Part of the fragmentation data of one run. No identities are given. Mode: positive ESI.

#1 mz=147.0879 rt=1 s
53.059, int 5
73.055, int 4
92.046, int 8
94.908, int 5
104.060, int 4
105.019, int 5
119.061, int 23
120.070, int 3
131.061, int 76
132.068, int 100
133.073, int 13
145.072, int 3
147.092, int 64

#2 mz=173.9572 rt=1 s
92.051, int 14
95.981, int 5
98.974, int 16
114.945, int 7
119.078, int 6
131.060, int 32
131.969, int 5
131.999, int 6
132.069, int 100
132.965, int 5
133.071, int 7
134.077, int 8
143.980, int 5
145.078, int 29
146.080, int 14
158.084, int 6
159.096, int 6
163.119, int 6

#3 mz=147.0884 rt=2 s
92.048, int 2
95.009, int 3
104.048, int 9
105.050, int 3
118.902, int 3
119.061, int 15
120.061, int 3
120.947, int 3
129.824, int 3
130.064, int 2
131.060, int 53
132.069, int 100
133.073, int 10
144.185, int 3
145.077, int 3

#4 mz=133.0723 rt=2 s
58.890, int 49
77.112, int 38
86.998, int 20
92.051, int 100
93.060, int 21
112.853, int 25
118.051, int 34
131.061, int 50

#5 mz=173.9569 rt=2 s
89.065, int 9
93.054, int 5
98.974, int 16
105.099, int 9
119.060, int 8
120.065, int 9
122.983, int 8
130.959, int 9
131.061, int 30
131.937, int 5
132.068, int 100
132.963, int 15
133.071, int 38
138.130, int 9
143.951, int 7
145.075, int 25
146.083, int 16
158.081, int 10

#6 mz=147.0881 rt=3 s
55.898, int 4
83.889, int 4
92.053, int 3
93.050, int 4
104.007, int 4
104.048, int 6
104.858, int 4
104.979, int 4
113.107, int 3
119.059, int 16
121.971, int 3
131.060, int 36
131.949, int 3
132.068, int 100
133.070, int 18
133.921, int 3

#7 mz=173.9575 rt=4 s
51.949, int 10
58.000, int 14
69.017, int 8
80.940, int 8
94.980, int 10
98.975, int 15
115.065, int 12
119.054, int 8
130.964, int 11
131.061, int 44
131.960, int 11
132.069, int 100
132.956, int 17
133.075, int 18
140.961, int 9
145.079, int 21
146.086, int 8
157.081, int 9

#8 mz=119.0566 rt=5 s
56.072, int 6
88.101, int 12
96.098, int 10
106.983, int 9
112.891, int 11
119.059, int 100

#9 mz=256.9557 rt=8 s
72.089, int 11
98.975, int 61
114.947, int 27
116.927, int 11
132.959, int 100
133.948, int 12
140.002, int 13
142.954, int 21
149.976, int 14
150.968, int 20
155.975, int 11
156.983, int 14
158.929, int 12
158.943, int 13
167.967, int 17
173.964, int 19
174.962, int 11
191.974, int 15

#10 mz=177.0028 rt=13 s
76.065, int 8
98.882, int 11
98.975, int 100
99.980, int 12
100.989, int 9
105.054, int 9
116.983, int 8
119.059, int 9
131.061, int 47
131.855, int 10
132.068, int 96
133.072, int 18
143.039, int 8
145.077, int 23
146.090, int 9
159.089, int 9
175.125, int 61
175.161, int 12

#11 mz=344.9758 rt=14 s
76.082, int 9
104.993, int 21
158.903, int 8
164.921, int 11
167.914, int 14
180.895, int 100
182.979, int 8
202.002, int 10
219.024, int 8
262.980, int 23
263.022, int 9
277.967, int 8
284.858, int 22
284.892, int 9
285.860, int 11
306.893, int 11
318.855, int 9
322.912, int 9

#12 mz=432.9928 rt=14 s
66.898, int 7
80.021, int 10
104.992, int 92
122.999, int 8
144.823, int 7
164.922, int 38
172.981, int 8
182.895, int 8
184.887, int 9
186.999, int 100
188.998, int 15
246.924, int 7
269.000, int 21
306.853, int 34
308.850, int 17
322.922, int 7
365.021, int 8
427.797, int 8

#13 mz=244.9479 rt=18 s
65.979, int 8
98.975, int 10
100.981, int 10
101.005, int 13
102.013, int 10
104.993, int 8
112.048, int 8
119.016, int 10
125.018, int 9
136.934, int 8
143.012, int 10
143.039, int 9
146.920, int 9
161.033, int 16
164.921, int 100
164.963, int 12
171.051, int 13
227.099, int 11

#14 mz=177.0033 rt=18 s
97.961, int 10
98.975, int 15
104.054, int 11
119.064, int 11
123.005, int 8
129.962, int 9
131.061, int 33
132.070, int 100
133.070, int 26
134.121, int 7
138.945, int 6
145.075, int 13
145.962, int 12
146.086, int 10
158.019, int 9
159.090, int 8
175.085, int 11
175.124, int 56

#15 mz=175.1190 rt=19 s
87.937, int 6
88.953, int 7
96.942, int 7
98.018, int 5
98.971, int 8
119.059, int 18
130.902, int 5
131.059, int 35
131.896, int 5
132.068, int 100
132.106, int 5
132.974, int 5
133.072, int 18
133.094, int 6
145.080, int 9
156.066, int 6
158.094, int 6
173.112, int 5

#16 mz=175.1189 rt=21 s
50.039, int 8
58.995, int 7
84.028, int 7
100.038, int 7
100.078, int 8
119.063, int 8
120.074, int 7
131.062, int 27
132.068, int 100
133.074, int 18
135.088, int 9
144.955, int 8
145.076, int 29
146.079, int 8
147.087, int 7
159.968, int 9
160.108, int 8
173.104, int 7

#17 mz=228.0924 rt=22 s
95.038, int 12
112.050, int 100
113.069, int 15
113.967, int 11
114.052, int 11
124.040, int 15
127.097, int 9
132.065, int 12
137.113, int 9
148.106, int 13
162.054, int 12
162.901, int 13
172.103, int 18
182.133, int 11
187.973, int 10
192.882, int 10
196.077, int 12
211.060, int 15

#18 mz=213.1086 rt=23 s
132.067, int 14
144.068, int 6
145.076, int 10
159.092, int 9
168.070, int 6
169.077, int 49
170.075, int 16
171.079, int 7
181.065, int 9
184.086, int 15
186.103, int 8
194.074, int 6
195.077, int 7
196.089, int 100
197.093, int 17
198.098, int 7
210.090, int 5
211.098, int 27

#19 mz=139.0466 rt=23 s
82.996, int 9
85.089, int 9
93.044, int 43
94.046, int 6
108.078, int 7
119.041, int 8
121.039, int 100
122.040, int 20
123.047, int 9
136.076, int 6
137.046, int 10

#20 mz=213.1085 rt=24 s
95.060, int 8
131.063, int 7
143.059, int 9
145.076, int 13
155.060, int 8
168.068, int 13
169.077, int 48
170.072, int 9
179.064, int 12
183.079, int 9
184.087, int 20
185.084, int 9
186.105, int 9
195.078, int 19
196.088, int 100
197.093, int 27
210.088, int 8
211.099, int 44

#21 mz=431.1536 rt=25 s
131.054, int 9
142.936, int 15
159.070, int 9
161.071, int 30
164.922, int 9
173.067, int 10
175.009, int 9
191.083, int 15
251.102, int 32
253.107, int 8
254.914, int 9
268.863, int 8
269.114, int 100
270.122, int 36
271.116, int 9
286.917, int 9
287.024, int 8
307.092, int 9

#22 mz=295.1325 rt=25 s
131.060, int 5
132.066, int 11
136.074, int 3
136.917, int 3
145.077, int 7
146.078, int 3
147.120, int 3
157.083, int 3
158.084, int 8
159.091, int 10
160.099, int 5
175.088, int 6
182.095, int 3
187.087, int 23
205.100, int 22
223.108, int 100
224.112, int 14
254.940, int 3

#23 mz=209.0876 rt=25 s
50.046, int 8
68.016, int 7
119.058, int 12
131.060, int 26
132.068, int 95
133.075, int 30
137.819, int 7
143.059, int 10
145.077, int 94
146.082, int 16
147.060, int 11
160.057, int 7
160.083, int 8
161.071, int 100
167.060, int 10
173.070, int 10
183.076, int 12
194.076, int 7

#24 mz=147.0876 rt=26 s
54.084, int 5
66.948, int 6
88.986, int 5
92.049, int 9
100.092, int 5
102.881, int 5
104.053, int 5
106.049, int 4
108.041, int 15
109.052, int 6
112.877, int 4
119.060, int 18
120.058, int 4
131.060, int 69
131.960, int 4
132.068, int 100
133.070, int 15
134.048, int 14

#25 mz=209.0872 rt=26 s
98.969, int 12
99.054, int 15
118.065, int 13
120.048, int 12
122.992, int 14
128.148, int 16
131.061, int 31
131.967, int 12
132.070, int 100
133.076, int 32
137.041, int 12
145.076, int 70
146.079, int 21
147.061, int 13
161.072, int 58
173.078, int 12
174.110, int 12
191.086, int 17

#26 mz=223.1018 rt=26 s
119.059, int 17
131.061, int 79
132.069, int 99
133.075, int 23
145.078, int 63
146.082, int 16
149.074, int 12
157.078, int 26
158.086, int 20
159.092, int 100
160.096, int 10
161.072, int 31
169.076, int 29
175.087, int 56
187.088, int 79
188.090, int 16
205.100, int 85
206.104, int 11

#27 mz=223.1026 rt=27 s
104.049, int 7
119.062, int 8
131.061, int 43
132.068, int 76
133.077, int 36
145.077, int 68
157.075, int 29
158.083, int 37
159.092, int 100
160.097, int 13
161.071, int 29
169.079, int 30
170.081, int 8
174.076, int 7
175.089, int 41
187.088, int 72
188.088, int 13
205.100, int 39

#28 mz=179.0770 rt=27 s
54.073, int 8
98.976, int 8
117.000, int 5
119.057, int 6
120.070, int 6
121.004, int 7
124.037, int 8
131.062, int 30
132.068, int 100
133.076, int 27
134.114, int 6
139.064, int 6
140.001, int 6
147.058, int 8
148.063, int 7
159.096, int 5
161.071, int 43
177.060, int 9

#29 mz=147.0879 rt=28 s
67.018, int 3
84.085, int 5
92.049, int 3
104.047, int 11
105.039, int 2
107.061, int 4
109.961, int 2
116.021, int 3
118.071, int 3
119.061, int 5
120.063, int 3
129.041, int 2
131.061, int 100
132.069, int 41
133.070, int 7

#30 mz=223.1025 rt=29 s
119.060, int 35
131.061, int 50
132.068, int 85
133.074, int 21
145.076, int 54
146.083, int 16
148.062, int 16
157.076, int 33
158.086, int 13
159.062, int 16
159.093, int 100
161.071, int 59
169.077, int 23
175.087, int 38
176.086, int 23
187.087, int 50
205.101, int 18
206.102, int 13

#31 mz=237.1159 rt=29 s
119.061, int 47
131.057, int 32
132.068, int 29
145.077, int 45
146.084, int 100
147.092, int 36
158.084, int 23
159.092, int 49
171.086, int 23
173.109, int 43
175.086, int 40
176.091, int 20
183.092, int 42
189.102, int 27
201.104, int 89
202.108, int 22
219.112, int 50
220.115, int 31

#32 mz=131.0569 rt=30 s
92.049, int 96
104.050, int 100
118.048, int 98

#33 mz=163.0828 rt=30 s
92.049, int 5
104.048, int 2
117.056, int 1
118.065, int 2
119.060, int 4
128.051, int 1
129.044, int 1
131.060, int 23
132.069, int 40
133.070, int 6
145.077, int 100
146.079, int 10
147.082, int 2

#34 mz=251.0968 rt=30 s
119.060, int 82
120.065, int 6
131.061, int 9
131.082, int 4
132.066, int 5
132.956, int 5
146.081, int 6
157.076, int 4
159.092, int 92
160.097, int 10
161.073, int 5
173.110, int 4
177.103, int 100
178.106, int 21
179.111, int 4
201.100, int 6
219.111, int 7
249.125, int 9

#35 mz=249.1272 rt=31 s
52.074, int 4
96.938, int 5
98.008, int 4
119.059, int 7
131.064, int 14
145.015, int 4
153.143, int 5
158.931, int 6
159.056, int 5
159.093, int 67
159.120, int 4
159.970, int 4
160.097, int 11
177.102, int 100
178.108, int 17
184.951, int 4
188.003, int 6
194.149, int 4

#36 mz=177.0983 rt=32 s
80.051, int 10
87.962, int 10
104.048, int 10
105.050, int 10
117.051, int 11
119.057, int 10
129.910, int 12
131.061, int 65
131.082, int 11
132.069, int 100
133.075, int 20
137.899, int 9
143.053, int 11
145.080, int 16
146.079, int 13
158.082, int 11
159.095, int 16
175.125, int 69

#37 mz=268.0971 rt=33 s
64.923, int 2
76.898, int 2
112.111, int 2
118.121, int 2
119.036, int 4
133.077, int 18
134.080, int 11
134.940, int 2
135.032, int 2
135.082, int 2
136.028, int 3
136.062, int 100
137.061, int 7
140.956, int 2
152.058, int 14
152.082, int 2
185.920, int 2
192.921, int 3

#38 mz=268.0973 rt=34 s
104.848, int 5
117.983, int 4
119.035, int 7
120.038, int 4
133.077, int 24
134.079, int 17
136.021, int 4
136.062, int 100
137.064, int 10
138.062, int 4
152.056, int 8
167.919, int 4
168.919, int 4
184.962, int 5
188.011, int 4
192.032, int 5
205.006, int 5
245.936, int 4

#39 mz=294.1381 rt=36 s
132.067, int 10
132.957, int 5
133.075, int 4
145.077, int 6
158.082, int 4
159.093, int 17
160.097, int 3
171.982, int 5
173.965, int 7
175.088, int 7
187.088, int 22
188.093, int 6
191.974, int 6
205.100, int 18
206.097, int 3
209.983, int 3
223.109, int 100
224.114, int 12

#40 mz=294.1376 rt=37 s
132.070, int 5
132.958, int 5
133.080, int 12
145.075, int 12
150.970, int 5
157.077, int 6
158.086, int 8
158.939, int 5
159.053, int 6
159.092, int 10
160.099, int 6
161.071, int 10
173.960, int 6
175.091, int 12
187.087, int 22
205.098, int 29
223.109, int 100
224.109, int 12

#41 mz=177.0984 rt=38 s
73.999, int 2
92.048, int 6
98.972, int 9
104.048, int 4
117.059, int 3
119.061, int 11
131.059, int 23
132.069, int 39
133.074, int 10
133.106, int 2
134.081, int 4
144.070, int 5
145.076, int 4
158.082, int 2
159.026, int 3
159.093, int 100
160.093, int 15
175.123, int 15

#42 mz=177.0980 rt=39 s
92.047, int 2
98.975, int 1
104.051, int 1
118.053, int 2
119.061, int 5
131.061, int 32
132.068, int 16
133.074, int 3
143.063, int 1
144.069, int 2
145.076, int 4
157.077, int 2
158.085, int 3
159.093, int 100
160.096, int 12
175.124, int 3

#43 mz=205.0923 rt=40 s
90.984, int 10
101.011, int 9
104.991, int 8
112.917, int 9
131.060, int 16
132.071, int 16
133.076, int 100
134.081, int 9
143.058, int 8
145.006, int 9
145.075, int 75
146.090, int 16
148.106, int 8
159.091, int 26
162.072, int 10
171.051, int 8
173.106, int 8
187.132, int 9

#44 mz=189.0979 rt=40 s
76.992, int 4
88.986, int 4
92.048, int 5
114.947, int 3
118.062, int 3
119.060, int 12
130.943, int 3
131.061, int 100
132.068, int 27
133.082, int 7
145.077, int 66
146.079, int 6
159.093, int 7
171.096, int 3
172.984, int 3
173.072, int 83
173.105, int 7
174.071, int 6

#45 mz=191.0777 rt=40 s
92.048, int 2
104.049, int 9
118.063, int 1
119.062, int 3
131.061, int 100
132.067, int 12
133.071, int 1
145.077, int 48
146.079, int 6
173.072, int 66
174.074, int 8
174.112, int 1

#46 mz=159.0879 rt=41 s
67.959, int 14
98.976, int 25
104.051, int 17
112.077, int 16
118.051, int 19
118.855, int 16
119.059, int 37
125.998, int 14
130.053, int 13
131.062, int 100
132.067, int 56
143.032, int 14
143.058, int 23
145.076, int 29
146.077, int 18
156.065, int 16
157.078, int 22
157.096, int 20

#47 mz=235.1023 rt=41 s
98.974, int 9
119.061, int 8
131.060, int 38
132.068, int 37
133.074, int 14
145.077, int 100
146.080, int 9
157.076, int 14
158.086, int 17
159.092, int 94
160.096, int 9
161.073, int 13
169.077, int 21
175.088, int 39
187.088, int 63
188.091, int 7
205.099, int 52
217.100, int 7

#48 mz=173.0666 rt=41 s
53.001, int 7
92.046, int 7
104.052, int 12
111.888, int 9
111.981, int 9
114.942, int 7
119.057, int 11
123.102, int 8
131.062, int 98
132.068, int 100
133.074, int 8
133.905, int 9
144.066, int 9
145.076, int 38
146.099, int 10
153.032, int 9
159.093, int 94
173.070, int 30

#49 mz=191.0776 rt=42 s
92.048, int 2
104.049, int 4
105.054, int 1
106.064, int 1
118.063, int 1
119.060, int 4
131.061, int 100
132.066, int 15
133.076, int 4
145.077, int 53
146.083, int 8
158.084, int 3
159.093, int 3
173.072, int 46
173.108, int 30
174.075, int 4
174.111, int 3

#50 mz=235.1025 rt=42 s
98.971, int 8
131.062, int 28
132.068, int 33
132.959, int 7
133.075, int 11
142.954, int 11
145.076, int 100
146.083, int 15
157.078, int 11
158.083, int 13
159.093, int 72
161.071, int 18
169.078, int 19
171.091, int 7
175.086, int 52
187.087, int 86
205.099, int 61
217.100, int 13

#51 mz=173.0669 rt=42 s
69.002, int 6
104.050, int 6
119.060, int 10
131.060, int 50
132.069, int 100
132.955, int 6
133.069, int 13
137.097, int 7
141.954, int 6
143.053, int 6
144.059, int 7
145.078, int 44
146.080, int 6
154.905, int 6
157.086, int 6
158.078, int 6
159.091, int 32
160.096, int 6

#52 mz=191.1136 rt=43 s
92.048, int 4
104.050, int 6
106.066, int 4
119.061, int 100
120.064, int 8
131.061, int 81
132.067, int 26
133.077, int 7
145.077, int 48
146.083, int 18
147.090, int 4
157.075, int 7
158.085, int 7
159.092, int 7
171.091, int 4
173.072, int 28
173.109, int 70
174.111, int 8

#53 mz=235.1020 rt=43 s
98.973, int 59
131.063, int 56
132.068, int 56
132.960, int 21
133.076, int 29
145.077, int 84
146.081, int 31
157.078, int 47
158.081, int 35
159.095, int 100
169.075, int 29
171.092, int 33
173.108, int 27
175.086, int 83
185.072, int 21
187.086, int 90
205.098, int 60
217.096, int 35

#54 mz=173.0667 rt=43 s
60.018, int 3
92.048, int 6
92.060, int 5
98.100, int 3
119.062, int 8
121.039, int 4
124.046, int 3
128.046, int 3
130.064, int 3
131.061, int 18
132.069, int 36
133.074, int 6
142.953, int 4
145.076, int 100
146.082, int 11
157.078, int 4
159.094, int 6
167.044, int 3

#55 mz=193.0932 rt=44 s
104.049, int 12
119.059, int 1
121.068, int 1
129.042, int 1
131.061, int 100
132.065, int 11
145.077, int 2
159.092, int 1
173.072, int 2
173.108, int 2

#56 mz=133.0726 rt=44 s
62.920, int 6
92.048, int 25
93.058, int 8
96.113, int 9
102.957, int 4
104.050, int 13
105.048, int 15
105.066, int 4
110.068, int 5
111.844, int 6
116.017, int 6
116.047, int 5
118.048, int 5
118.065, int 9
119.874, int 5
131.061, int 100

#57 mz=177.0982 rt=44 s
89.885, int 6
91.051, int 6
98.972, int 15
104.051, int 7
107.080, int 7
118.051, int 5
118.998, int 7
119.061, int 27
131.061, int 34
132.068, int 40
133.072, int 18
143.063, int 9
144.062, int 13
145.077, int 20
156.076, int 7
159.092, int 100
160.102, int 8
175.125, int 29

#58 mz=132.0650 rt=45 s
61.902, int 8
62.003, int 6
66.943, int 8
83.961, int 6
91.052, int 8
92.049, int 23
93.052, int 16
102.037, int 6
104.052, int 12
105.051, int 6
106.053, int 8
106.868, int 8
113.931, int 8
118.053, int 7
127.923, int 7
128.056, int 7
130.053, int 7
132.069, int 100

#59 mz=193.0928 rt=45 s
64.056, int 4
69.904, int 5
91.899, int 4
98.977, int 8
102.893, int 4
104.049, int 14
110.038, int 4
114.955, int 4
117.836, int 4
119.059, int 4
131.060, int 100
131.092, int 6
132.963, int 9
145.073, int 15
151.032, int 4
159.085, int 5
173.108, int 8
191.125, int 10

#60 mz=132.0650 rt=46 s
48.974, int 5
55.981, int 8
76.900, int 7
81.992, int 11
85.870, int 8
92.050, int 16
94.058, int 8
102.035, int 6
104.051, int 25
105.054, int 8
105.965, int 10
106.057, int 9
115.040, int 8
116.060, int 7
118.047, int 8
125.083, int 8
128.051, int 8
132.067, int 100

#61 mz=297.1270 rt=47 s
63.987, int 2
82.044, int 2
87.070, int 2
120.904, int 2
123.958, int 2
131.057, int 3
131.075, int 2
132.070, int 10
146.963, int 2
147.067, int 2
147.093, int 100
148.095, int 19
162.062, int 2
172.944, int 2
196.088, int 4
197.076, int 2
212.099, int 2
220.078, int 2

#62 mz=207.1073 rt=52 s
53.904, int 5
103.989, int 5
104.045, int 5
105.050, int 5
107.069, int 5
109.888, int 7
117.058, int 5
118.065, int 11
126.048, int 5
127.961, int 5
128.049, int 10
131.060, int 8
133.070, int 5
145.076, int 100
146.080, int 17
181.028, int 10
190.103, int 7
205.100, int 5

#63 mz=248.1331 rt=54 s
100.995, int 8
102.993, int 6
131.059, int 6
133.082, int 7
142.951, int 6
147.094, int 6
151.922, int 6
159.092, int 57
160.093, int 17
163.025, int 7
166.949, int 6
171.088, int 6
175.088, int 7
177.103, int 100
177.917, int 8
178.108, int 10
187.978, int 6
231.071, int 6

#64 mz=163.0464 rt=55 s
45.019, int 6
57.956, int 5
89.987, int 6
90.033, int 10
101.021, int 7
117.045, int 69
118.046, int 7
125.105, int 6
128.022, int 7
131.080, int 5
131.103, int 8
132.067, int 9
133.072, int 11
142.028, int 6
145.041, int 100
145.081, int 9
146.043, int 19
161.104, int 10

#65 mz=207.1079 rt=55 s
117.062, int 16
121.009, int 13
122.961, int 12
127.860, int 14
128.048, int 13
128.065, int 10
131.058, int 10
132.065, int 10
132.962, int 10
133.076, int 13
133.100, int 10
134.098, int 10
140.956, int 9
145.077, int 100
146.081, int 12
154.910, int 9
163.043, int 12
168.915, int 12

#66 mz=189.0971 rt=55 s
104.067, int 17
119.062, int 16
121.077, int 14
126.092, int 14
131.062, int 100
132.067, int 55
133.079, int 25
142.956, int 25
145.078, int 65
146.020, int 13
146.083, int 15
151.974, int 13
157.077, int 13
159.094, int 20
164.027, int 13
171.093, int 24
173.071, int 15
173.111, int 23

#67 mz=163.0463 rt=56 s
90.032, int 12
92.011, int 7
99.050, int 6
101.001, int 6
104.991, int 6
115.051, int 7
117.044, int 60
118.047, int 15
122.855, int 6
131.058, int 32
132.068, int 27
133.071, int 7
133.135, int 6
143.087, int 7
145.040, int 100
145.082, int 7
146.037, int 12
146.083, int 10

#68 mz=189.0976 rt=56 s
104.051, int 13
104.066, int 6
119.060, int 8
130.871, int 6
131.060, int 100
132.068, int 57
132.959, int 10
133.076, int 6
144.085, int 6
145.075, int 48
146.086, int 15
156.071, int 9
159.090, int 14
161.076, int 7
170.111, int 6
171.092, int 13
173.112, int 5
174.869, int 7

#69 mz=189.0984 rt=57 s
104.049, int 6
106.068, int 2
119.061, int 14
120.065, int 3
131.061, int 100
132.068, int 55
133.070, int 3
145.077, int 34
146.083, int 13
147.086, int 3
150.970, int 3
156.068, int 12
157.065, int 3
159.095, int 3
169.081, int 4
171.093, int 8
173.074, int 3
173.109, int 6

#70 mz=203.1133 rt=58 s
92.049, int 5
98.976, int 7
104.052, int 6
116.989, int 5
118.976, int 5
128.960, int 8
131.061, int 25
132.069, int 36
140.989, int 7
145.004, int 5
149.097, int 5
158.090, int 5
159.092, int 100
160.096, int 13
173.062, int 6
173.109, int 13
187.088, int 50
188.123, int 5

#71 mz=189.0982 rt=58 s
78.952, int 2
104.049, int 8
107.059, int 2
114.948, int 3
119.060, int 32
131.061, int 100
132.068, int 63
132.958, int 3
133.073, int 6
145.077, int 49
146.082, int 8
156.069, int 5
158.079, int 4
169.072, int 2
171.092, int 8
172.093, int 2
173.109, int 11
174.085, int 3

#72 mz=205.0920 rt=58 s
102.997, int 2
119.062, int 2
130.905, int 2
131.060, int 20
132.069, int 24
133.074, int 4
134.079, int 2
138.966, int 2
144.069, int 2
145.012, int 2
145.076, int 6
157.076, int 3
158.085, int 2
159.093, int 100
160.097, int 11
173.109, int 2
187.089, int 61
188.091, int 6

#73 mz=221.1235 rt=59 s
98.976, int 60
131.059, int 73
132.068, int 49
144.075, int 36
145.078, int 85
158.084, int 42
159.092, int 64
160.095, int 38
160.116, int 33
169.081, int 40
170.084, int 32
171.093, int 47
172.100, int 71
173.108, int 100
183.094, int 45
185.112, int 90
203.120, int 68
219.108, int 49

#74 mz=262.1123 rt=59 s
98.975, int 100
101.005, int 10
116.985, int 10
118.968, int 12
119.083, int 11
133.074, int 11
139.999, int 13
157.082, int 16
159.094, int 43
160.005, int 10
162.987, int 11
170.089, int 11
174.101, int 17
177.008, int 17
203.094, int 11
206.957, int 10
220.112, int 26
227.119, int 12

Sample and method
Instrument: impact
Sample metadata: material: sea spray aerosol; extract: aerosol headspace collection; method: injection 5 uL
Title: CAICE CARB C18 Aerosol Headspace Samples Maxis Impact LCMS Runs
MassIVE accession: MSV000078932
